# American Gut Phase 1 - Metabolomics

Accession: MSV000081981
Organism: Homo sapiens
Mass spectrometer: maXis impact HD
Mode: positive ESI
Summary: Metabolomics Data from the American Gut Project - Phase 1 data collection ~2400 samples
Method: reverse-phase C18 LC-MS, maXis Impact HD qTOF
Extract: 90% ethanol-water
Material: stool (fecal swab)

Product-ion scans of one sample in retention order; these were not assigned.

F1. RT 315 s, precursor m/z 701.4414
103.0387;123
199.1500;83
335.2365;76
336.2388;74
353.2472;261
354.2513;102
371.2571;244
389.2693;999
390.2714;325
411.2513;109

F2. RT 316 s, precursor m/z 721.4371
369.1341;83
406.2933;136
407.3000;94
411.2531;434
412.2555;236
437.1993;93
438.1942;80
663.4324;90
718.4838;84
721.4360;999

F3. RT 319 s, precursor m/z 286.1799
159.0709;54
162.0573;75
183.0668;33
184.0739;201
185.0827;28
186.0479;37
198.0889;92
199.0946;46
226.1236;30
286.1797;999

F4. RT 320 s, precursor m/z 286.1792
132.0484;26
172.0745;54
183.0681;42
184.0738;149
185.0829;48
186.0556;32
198.0939;91
199.0964;24
200.0695;21
286.1792;999

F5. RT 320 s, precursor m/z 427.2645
198.0541;23
216.0610;54
254.2490;71
285.2419;999
286.2447;235
365.2102;104
366.2140;26
408.2518;142
409.2519;49
427.2639;88

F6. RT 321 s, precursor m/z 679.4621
233.1775;16
405.1565;21
419.4268;12
434.3252;12
435.2339;12
461.2500;14
619.4102;44
626.0132;12
677.4147;104
679.4606;999

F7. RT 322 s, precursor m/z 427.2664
133.0987;58
254.2484;157
285.2404;999
286.2464;270
287.2461;29
365.2143;81
387.1556;36
408.2574;156
409.2501;44
410.2336;31

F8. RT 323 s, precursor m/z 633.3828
171.1136;50
183.1708;55
199.1492;79
239.1669;53
257.1916;51
299.2597;116
325.2567;46
557.2968;66
575.3802;80
633.3836;999

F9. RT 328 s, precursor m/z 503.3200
183.1165;53
247.1567;49
247.1774;45
277.2201;45
326.1974;62
348.2808;42
445.3185;52
459.1742;47
501.3076;478
503.3200;999

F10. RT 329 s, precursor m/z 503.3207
139.1194;102
233.1844;96
313.2707;128
403.1395;92
440.1615;115
441.1468;115
442.3336;113
445.3045;141
501.3131;386
503.3205;999

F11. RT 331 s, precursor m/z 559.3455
165.0902;27
199.1409;31
501.3346;66
502.3399;44
503.3584;40
521.3687;46
522.3688;27
556.3484;26
557.3558;30
559.3455;999

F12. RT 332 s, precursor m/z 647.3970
155.0123;180
211.0386;52
229.0442;45
234.9722;103
313.2721;115
314.2736;68
495.3205;58
589.3917;147
644.4636;72
647.4007;999

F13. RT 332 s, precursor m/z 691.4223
103.0380;29
288.1956;53
633.4297;114
634.4237;47
635.4316;41
653.4388;39
654.4514;28
688.4793;100
689.4924;37
691.4250;999

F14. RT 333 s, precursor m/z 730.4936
113.0965;214
197.1895;333
607.2792;226
667.3076;165
669.2906;168
677.4523;278
727.3117;477
727.3998;183
728.3177;208
730.4933;999

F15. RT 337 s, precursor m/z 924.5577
185.1309;61
268.2653;96
299.2570;529
300.2593;140
313.2639;79
422.2632;128
440.2764;999
441.2793;262
442.2789;69
922.0006;134

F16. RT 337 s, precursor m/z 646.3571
155.0120;182
162.0757;753
163.0830;103
173.0218;111
211.0404;130
247.0582;99
313.2735;999
314.2775;268
467.2805;122
646.3564;930

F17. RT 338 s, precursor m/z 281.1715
81.0699;52
82.0754;118
95.0863;77
168.0643;63
181.0963;79
183.0658;60
203.1721;79
236.8970;82
246.2376;90
281.1703;999

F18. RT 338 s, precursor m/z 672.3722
133.0865;58
144.0681;65
162.0750;521
334.0881;88
339.2898;999
340.2950;201
349.1842;83
489.2539;58
669.3088;204
672.3725;722

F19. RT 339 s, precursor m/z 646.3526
126.0549;70
155.0107;240
162.0758;572
173.0231;74
309.0199;64
313.2719;999
314.2770;167
389.2624;112
467.2773;156
646.3572;544

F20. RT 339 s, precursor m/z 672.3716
89.0601;46
123.1150;48
162.0744;446
197.1889;152
198.1941;57
339.2888;999
340.2906;142
669.3157;160
670.3173;99
672.3741;584

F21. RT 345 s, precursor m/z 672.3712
155.0104;59
162.0756;765
163.0786;81
173.0209;67
339.2890;999
340.2905;197
493.2949;132
494.2990;62
669.3106;93
672.3727;930

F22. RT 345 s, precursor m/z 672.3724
162.0757;682
163.0779;42
173.0190;42
247.0572;42
339.2888;752
340.2922;164
475.2837;64
493.2905;127
511.3025;58
672.3714;999

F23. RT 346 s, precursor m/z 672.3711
162.0752;669
163.0811;63
173.0193;50
339.2896;999
340.2938;203
493.2930;67
609.2858;62
669.3132;130
670.3072;64
672.3729;687

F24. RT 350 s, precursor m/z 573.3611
89.0615;21
133.0850;26
279.2427;16
323.1042;16
499.2851;17
515.3555;74
534.8442;20
570.2872;17
570.4198;26
573.3607;999

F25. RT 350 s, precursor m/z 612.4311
89.0615;170
103.0373;247
127.1121;179
211.2065;381
212.2073;116
559.3815;182
595.3970;146
609.3322;213
610.3202;116
612.4337;999

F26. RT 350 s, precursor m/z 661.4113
133.0855;61
145.0992;79
157.0992;58
227.1774;133
228.1781;46
527.2884;46
585.3289;53
587.3033;118
603.4077;136
661.4120;999

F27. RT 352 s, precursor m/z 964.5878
282.2780;69
313.2754;398
314.2753;72
393.2368;37
436.2808;56
454.2924;999
455.2961;239
456.2958;34
869.5800;40
903.4188;31

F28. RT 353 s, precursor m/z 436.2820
81.0710;351
107.0878;291
109.1028;302
121.0991;384
177.1628;999
178.1677;434
296.2258;329
357.2234;774
377.2348;582
436.2794;768

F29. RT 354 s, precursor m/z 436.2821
121.1030;275
149.1303;281
177.1633;393
185.1100;269
211.2052;244
266.2878;225
297.2062;262
317.2028;580
357.2291;999
377.2263;524

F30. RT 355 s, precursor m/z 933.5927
313.2690;244
314.2773;88
339.2867;999
340.2906;215
454.2920;641
455.2957;218
480.3086;801
481.3035;200
929.6025;149
930.6168;172

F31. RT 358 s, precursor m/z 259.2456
212.2363;109
230.2467;999
231.2483;178
240.2309;261
241.2331;43
259.2447;377

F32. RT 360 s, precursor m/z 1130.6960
308.2956;37
339.2894;380
340.2921;71
419.2538;20
462.2986;81
480.3079;999
481.3115;267
482.3125;57

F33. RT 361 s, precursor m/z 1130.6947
216.0638;30
308.2946;36
339.2896;339
340.2949;63
419.2563;23
462.2948;73
480.3081;999
481.3109;258
482.3154;51

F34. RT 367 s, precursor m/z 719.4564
85.1040;23
89.0623;40
133.0808;23
173.0944;20
177.1099;30
247.2124;23
661.4548;66
704.4794;20
717.9523;27
719.4570;999

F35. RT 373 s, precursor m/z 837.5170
89.0608;151
133.0858;231
177.1115;156
221.1389;76
247.2054;96
265.1603;76
291.2318;123
833.5486;76
835.0255;999
835.5284;928

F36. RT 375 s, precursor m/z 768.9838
89.0605;358
121.0643;117
133.0850;468
177.1120;266
221.1382;156
247.2047;267
291.2310;177
766.5081;415
767.0132;325
768.9854;999

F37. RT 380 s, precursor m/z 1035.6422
133.0853;25
177.1140;47
247.2070;19
291.2284;21
527.3188;52
528.3181;26
949.5350;27
1031.6808;98
1032.6942;33
1035.6447;999

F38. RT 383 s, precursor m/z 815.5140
89.0610;12
133.0864;13
247.2039;10
729.4052;21
811.5588;56
812.4153;12
812.5657;41
813.5041;10
813.5739;13
815.5131;999

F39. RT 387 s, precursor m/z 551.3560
89.0606;10
133.0868;9
231.2107;9
421.2057;8
465.2373;24
493.2755;20
509.2516;12
525.2823;8
549.2989;10
551.3546;999

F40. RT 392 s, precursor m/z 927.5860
89.0608;26
103.0399;27
177.1091;15
869.5817;87
870.5779;31
923.6377;116
924.6387;49
925.4859;27
925.6518;16
927.5876;999

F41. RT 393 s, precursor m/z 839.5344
133.0863;7
177.1112;6
781.5292;70
782.5336;23
835.5834;75
836.4531;9
836.5869;47
837.4663;9
837.5786;11
839.5345;999

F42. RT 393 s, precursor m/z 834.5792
89.0610;56
103.0397;188
133.0861;87
147.0606;48
169.1961;39
177.1122;71
781.5310;216
782.5238;63
831.5387;37
834.5774;999

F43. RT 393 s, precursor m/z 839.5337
103.0394;9
781.5287;67
782.5349;21
783.5177;8
835.5843;79
836.4823;8
836.5817;53
837.4626;10
837.5842;19
839.5350;999

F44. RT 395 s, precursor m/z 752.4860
693.4762;251
694.4816;123
695.4954;28
749.4120;20
749.5303;13
750.4099;16
752.4857;999

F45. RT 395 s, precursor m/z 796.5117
133.0858;17
177.1098;15
388.2726;17
737.5030;251
738.5074;96
739.5085;32
792.5514;36
793.5592;32
794.5190;16
796.5115;999

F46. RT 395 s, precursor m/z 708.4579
649.4496;319
650.4545;106
651.4602;26
705.5055;13
708.4587;999

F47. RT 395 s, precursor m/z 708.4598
649.4497;254
650.4532;98
651.4574;23
705.5007;20
708.4604;999

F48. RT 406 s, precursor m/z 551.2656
407.2222;47
408.2256;46
435.2227;50
495.2745;74
507.2363;47
523.2696;150
548.3372;321
548.8360;217
549.3436;137
551.2651;999

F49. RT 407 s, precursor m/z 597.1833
468.1289;244
469.1221;315
470.1350;209
481.1321;338
495.1504;198
569.1946;470
571.1834;239
572.1935;204
594.3484;248
597.1840;999

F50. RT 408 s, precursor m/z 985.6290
133.0841;44
923.4572;38
927.6263;94
928.6273;37
981.5056;56
981.6768;89
982.4918;38
982.6818;55
983.4872;244
985.6290;999

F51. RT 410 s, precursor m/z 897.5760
87.0453;10
103.0395;15
133.0842;12
839.5706;79
840.5717;37
893.6187;67
894.6271;38
895.4612;15
895.6328;14
897.5756;999

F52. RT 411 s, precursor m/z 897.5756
103.0399;20
133.0841;13
839.5696;80
840.5706;31
841.5823;14
893.6250;60
894.6281;39
895.4714;12
895.6362;13
897.5773;999

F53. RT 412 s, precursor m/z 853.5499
103.0398;16
791.4154;14
795.5472;82
796.5493;44
797.5477;10
849.5974;54
850.6002;35
851.4413;74
851.5952;8
853.5494;999

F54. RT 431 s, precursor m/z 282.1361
222.1168;108
229.1199;47
241.1234;365
242.1319;94
243.1196;131
250.1298;63
252.1248;999
253.1269;189
264.1244;201
282.1378;382

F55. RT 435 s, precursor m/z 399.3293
109.1026;86
149.1302;113
163.1058;104
163.1454;86
175.1155;102
355.2851;71
381.3146;85
397.2885;101
397.3838;71
399.3250;999

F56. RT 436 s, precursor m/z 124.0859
123.0905;116
124.0279;28
124.0857;999
124.2689;25

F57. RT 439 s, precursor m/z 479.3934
89.0602;999
113.1346;182
133.0842;898
177.1103;519
239.1505;207
241.2497;212
283.1758;866
285.2780;222
329.3013;207
479.3913;980

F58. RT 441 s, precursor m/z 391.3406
85.1024;102
86.0975;81
89.0611;999
133.0872;665
134.0905;100
141.1660;129
151.0967;117
177.1132;265
195.1198;984
391.3447;644

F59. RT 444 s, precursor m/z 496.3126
89.0585;87
103.0410;63
133.0861;59
359.2636;46
375.2836;47
435.3002;43
485.8227;63
494.3289;58
494.5662;47
496.3125;999

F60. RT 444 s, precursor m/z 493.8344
103.0391;999
103.0771;533
127.1458;357
133.0882;866
173.0780;436
217.1008;515
235.1169;369
337.2567;357
485.3217;387
491.3884;430

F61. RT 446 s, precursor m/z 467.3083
83.0875;107
89.0615;78
132.0800;101
159.0936;122
188.0707;156
188.1096;156
276.1616;97
406.2968;78
449.3921;167
467.3097;999

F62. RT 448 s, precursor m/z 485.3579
93.0684;29
124.0836;42
215.1743;32
328.0627;31
481.1040;48
482.3961;44
483.3057;47
483.3597;36
483.4174;33
485.3568;999

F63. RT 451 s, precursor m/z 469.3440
89.0587;258
121.1022;342
159.0931;419
188.0696;941
205.0947;999
449.3779;271
466.5312;303
467.2681;277
467.4332;258
467.5457;258

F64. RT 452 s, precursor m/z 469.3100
160.0928;55
163.1149;61
182.0986;62
241.2750;52
251.2365;59
449.3539;55
466.5243;125
467.3554;66
467.5217;83
469.3152;999

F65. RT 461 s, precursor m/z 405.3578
89.0609;549
90.0622;72
97.1023;116
133.0842;383
151.0931;120
177.1124;116
195.1230;999
196.1222;86
211.2489;79
405.3551;799

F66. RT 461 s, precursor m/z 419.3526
137.0598;999
138.0655;152
163.0755;200
177.0901;986
178.0937;129
191.1058;340
400.3321;112
401.3378;189
405.3541;77
419.3482;275

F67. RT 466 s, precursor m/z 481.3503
117.0981;37
165.0898;38
205.1191;53
356.1812;66
397.3244;39
461.3573;63
463.4198;52
464.2912;63
479.3328;67
481.3489;999

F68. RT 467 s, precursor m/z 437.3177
80.9733;110
95.0814;125
98.9847;999
151.1142;115
165.0900;575
166.0959;148
202.0987;130
231.1741;123
352.3167;130
437.3225;432

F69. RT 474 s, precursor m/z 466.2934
79.0543;320
161.1287;257
163.1496;212
198.1192;189
289.2882;288
349.3117;346
405.2928;270
463.3372;212
464.3345;193
466.2983;999

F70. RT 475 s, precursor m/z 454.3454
95.0850;143
173.1341;136
201.1252;122
255.2016;248
317.3163;122
421.3066;269
422.3128;180
437.3424;139
437.3878;129
454.3479;999

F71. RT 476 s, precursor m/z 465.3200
109.1062;41
126.0229;71
160.1257;48
242.2859;60
342.2859;46
356.1920;69
405.2948;90
406.2982;122
463.3395;182
465.3177;999

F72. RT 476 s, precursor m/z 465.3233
187.0380;52
222.1281;56
299.0732;62
304.1596;54
333.2009;71
405.2948;203
406.2920;80
445.3587;75
463.3445;115
465.3210;999

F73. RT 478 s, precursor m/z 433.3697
98.9841;76
135.0796;28
150.0681;58
151.0747;999
152.0806;94
177.0891;32
191.1062;232
205.1208;70
414.3486;102
415.3611;78

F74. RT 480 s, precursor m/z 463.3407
112.1175;87
149.1312;75
208.0583;77
339.2738;91
386.2722;77
403.1507;87
403.3092;138
405.2975;182
445.3713;103
463.3381;999

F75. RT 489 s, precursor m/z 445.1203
164.0833;70
165.0903;999
166.0929;95
191.1058;42
205.1208;46
359.0233;41
427.3595;118
428.3608;90
429.0888;34
429.3690;37

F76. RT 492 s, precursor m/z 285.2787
85.1020;70
89.0646;75
103.0720;130
117.0896;90
121.1042;136
138.0885;84
229.1711;75
231.2131;87
254.1349;93
285.2816;999

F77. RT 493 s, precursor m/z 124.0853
82.0766;18
83.0619;59
107.0615;12
124.0866;999

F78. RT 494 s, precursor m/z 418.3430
97.1024;38
121.0660;44
131.0861;37
138.0666;123
150.0673;153
151.0784;61
175.0717;83
177.0905;999
400.3265;48
418.3449;296

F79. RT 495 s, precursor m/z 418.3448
121.0651;119
137.0593;85
138.0694;56
150.0672;167
175.0754;70
177.0900;999
178.0930;129
400.3343;88
416.3594;63
418.3417;452

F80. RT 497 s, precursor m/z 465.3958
126.0222;999
139.0369;660
155.0955;700
177.1601;919
191.1320;660
191.1823;700
198.1213;680
298.0534;600
406.2749;720
465.3950;860

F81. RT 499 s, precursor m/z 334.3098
98.0576;53
125.1348;36
151.0948;38
218.8707;47
239.1760;47
240.2648;55
317.3262;38
332.2644;49
332.3309;122
334.3083;999

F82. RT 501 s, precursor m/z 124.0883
83.0494;15
83.0619;32
84.0593;20
124.0868;999

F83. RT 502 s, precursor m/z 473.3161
111.1192;151
249.0666;582
305.1309;567
306.1329;201
361.1927;999
362.1936;222
417.2566;391
418.2541;209
471.3302;205
473.3152;649

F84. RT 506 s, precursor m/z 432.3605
98.9850;87
151.0744;107
152.0834;85
164.0813;332
173.0998;56
176.0825;49
189.0908;150
191.1062;999
192.1091;132
432.3571;719

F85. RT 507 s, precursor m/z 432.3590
98.9845;54
151.0751;130
152.0833;129
164.0825;315
189.0924;111
190.0956;52
191.1061;999
192.1100;117
414.3478;55
432.3594;723

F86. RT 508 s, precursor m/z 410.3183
81.0714;65
98.9847;53
150.0678;119
151.0749;488
152.0810;78
189.0910;208
190.0950;61
191.1065;137
203.1096;74
410.3198;999

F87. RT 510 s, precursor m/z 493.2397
345.0792;170
349.1173;186
367.1302;213
373.3249;194
417.1861;999
435.1960;474
436.2108;351
437.2009;272
491.3646;517
491.4229;197

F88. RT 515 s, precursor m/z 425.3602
95.0866;57
121.0996;47
137.1327;39
147.1171;33
151.1477;38
177.1177;35
189.1226;34
215.1719;32
335.1370;37
425.3589;999

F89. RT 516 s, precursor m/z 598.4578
81.0327;447
115.1113;772
117.0917;999
173.1516;816
185.1344;526
214.1557;395
231.1983;374
233.1732;277
272.1922;303
598.4515;282

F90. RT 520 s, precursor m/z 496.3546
98.9837;429
155.0101;204
177.1130;173
187.1417;194
255.2098;277
284.2315;204
298.2383;176
421.3106;325
494.5665;747
496.3555;999

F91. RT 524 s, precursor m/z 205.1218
110.1094;98
123.0540;62
125.0617;65
135.0799;223
144.0982;88
165.1008;78
175.0782;129
177.1261;67
190.0970;212
205.1206;999

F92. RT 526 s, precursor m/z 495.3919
98.9849;999
116.9959;89
155.0121;25
267.1703;149
268.1794;47
435.3570;194
436.3642;33
457.3479;46

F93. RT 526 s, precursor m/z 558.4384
87.0462;49
98.9842;72
117.0902;126
123.0926;70
124.0871;999
125.0867;96
176.1436;50
186.1252;53
377.2127;58
555.4285;61

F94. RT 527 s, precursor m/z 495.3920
85.1016;29
98.9848;999
116.9959;83
267.1723;148
268.1803;24
435.3574;205
436.3643;44
457.3436;52

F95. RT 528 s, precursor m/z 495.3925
85.1005;22
98.9850;999
116.9936;33
155.0135;29
267.1711;136
268.1730;28
435.3621;170
436.3698;29
457.3439;78

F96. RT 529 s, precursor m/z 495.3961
98.9850;999
116.9939;72
267.1719;248
435.3585;227
436.3643;42
457.3435;70

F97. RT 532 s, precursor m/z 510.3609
98.9837;618
99.0878;130
158.0624;999
383.3331;121
405.3773;121
422.3555;104
435.3533;164
508.5390;426
508.5837;121
510.3621;469

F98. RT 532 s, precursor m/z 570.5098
123.1171;122
250.2587;135
262.2480;280
280.2621;207
281.2609;184
298.2766;131
534.4792;186
552.5089;475
553.5011;223
570.5046;999

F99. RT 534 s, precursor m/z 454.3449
98.9843;797
165.0919;94
201.0871;117
203.1075;173
255.1337;76
313.2721;88
422.3146;999
423.3196;252
452.5189;83
454.3499;195

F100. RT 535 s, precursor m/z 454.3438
98.9841;664
165.0908;231
203.1015;130
217.1159;94
231.1421;115
313.2669;98
422.3144;999
423.3188;262
452.5180;205
454.3495;238

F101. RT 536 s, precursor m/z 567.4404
89.0589;455
117.0910;604
133.0840;687
175.1330;647
231.0632;611
310.3043;398
552.5025;411
564.3718;279
565.5608;322
567.4385;999

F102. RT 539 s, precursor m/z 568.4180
117.0902;999
146.1139;195
175.1331;718
233.1763;229
282.2795;590
291.2137;261
310.3115;473
523.4122;168
565.5712;160
566.5578;189

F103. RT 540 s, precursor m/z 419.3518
98.9878;186
107.0868;80
123.1205;91
141.0576;107
153.0535;999
154.0572;194
183.2077;74
299.2377;70
417.3363;107
419.3491;788

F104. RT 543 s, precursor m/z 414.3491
150.0684;105
151.0741;543
152.0801;91
165.0898;38
175.0760;18
177.0889;42
191.1047;135
192.1127;21
205.1197;24
414.3489;999

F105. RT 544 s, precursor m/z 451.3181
83.0887;142
87.0451;101
98.9837;448
132.1042;77
187.0358;889
188.0405;112
205.0464;112
239.1534;124
267.1723;128
451.3182;999

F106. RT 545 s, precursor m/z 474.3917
98.9846;999
116.9954;79
167.0693;23
267.1720;113
429.3336;52
430.3351;29
431.3501;33
435.3584;146
436.3553;22
471.3278;30

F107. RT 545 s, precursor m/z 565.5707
117.0902;127
281.2933;101
282.2785;490
283.2818;132
299.3042;87
309.3224;115
310.3089;649
311.3125;125
327.3358;109
565.5659;999

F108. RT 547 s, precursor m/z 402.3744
83.0866;84
85.1026;67
109.0977;105
132.0738;73
150.0922;163
175.0704;93
177.0915;136
306.2806;75
383.2722;84
402.3721;999

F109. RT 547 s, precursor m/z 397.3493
97.0657;124
97.1049;101
123.1166;92
137.1303;95
163.1104;114
214.1778;105
302.2971;117
313.2661;117
395.3249;98
397.3448;999

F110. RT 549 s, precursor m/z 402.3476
97.1050;38
136.0525;45
137.0586;371
138.0673;172
149.0629;85
150.0625;60
177.0905;261
191.1045;44
400.3124;45
402.3487;999

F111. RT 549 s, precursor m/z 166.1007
84.0481;127
85.0397;46
124.0862;547
125.0874;81
148.0861;72
166.0972;999

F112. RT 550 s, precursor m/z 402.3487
136.0520;67
137.0591;215
138.0678;133
150.0658;35
163.0738;45
177.0902;231
178.0976;18
191.1067;16
400.3661;25
402.3490;999

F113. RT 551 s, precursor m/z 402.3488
136.0519;90
137.0594;212
138.0665;101
150.0670;17
151.0726;11
163.0742;33
177.0898;153
178.0939;29
191.1077;19
402.3486;999

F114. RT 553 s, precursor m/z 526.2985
98.9838;111
111.1241;102
133.0858;142
218.9731;99
236.9798;239
449.2518;128
467.2683;116
523.6034;999
524.6122;284
526.2998;426

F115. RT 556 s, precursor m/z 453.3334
98.9858;62
178.8339;9
187.0356;423
188.0406;46
205.0464;23
206.0540;9
313.2712;13
430.0914;9
453.3333;999

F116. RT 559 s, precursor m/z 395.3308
95.0926;31
199.0602;40
229.1508;48
237.2469;37
241.1496;33
271.1866;34
375.3613;31
393.2102;222
393.3445;38
395.3292;999

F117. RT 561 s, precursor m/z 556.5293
124.0874;999
125.0692;101
125.0891;123
252.2664;101
270.2773;361
536.5059;121
538.5208;489
539.5172;178
554.4143;182
556.5339;652

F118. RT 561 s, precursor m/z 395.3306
79.0557;101
137.1311;84
142.1564;93
147.1227;95
335.1781;84
336.1001;104
377.3292;101
393.2197;157
393.3010;90
395.3346;999
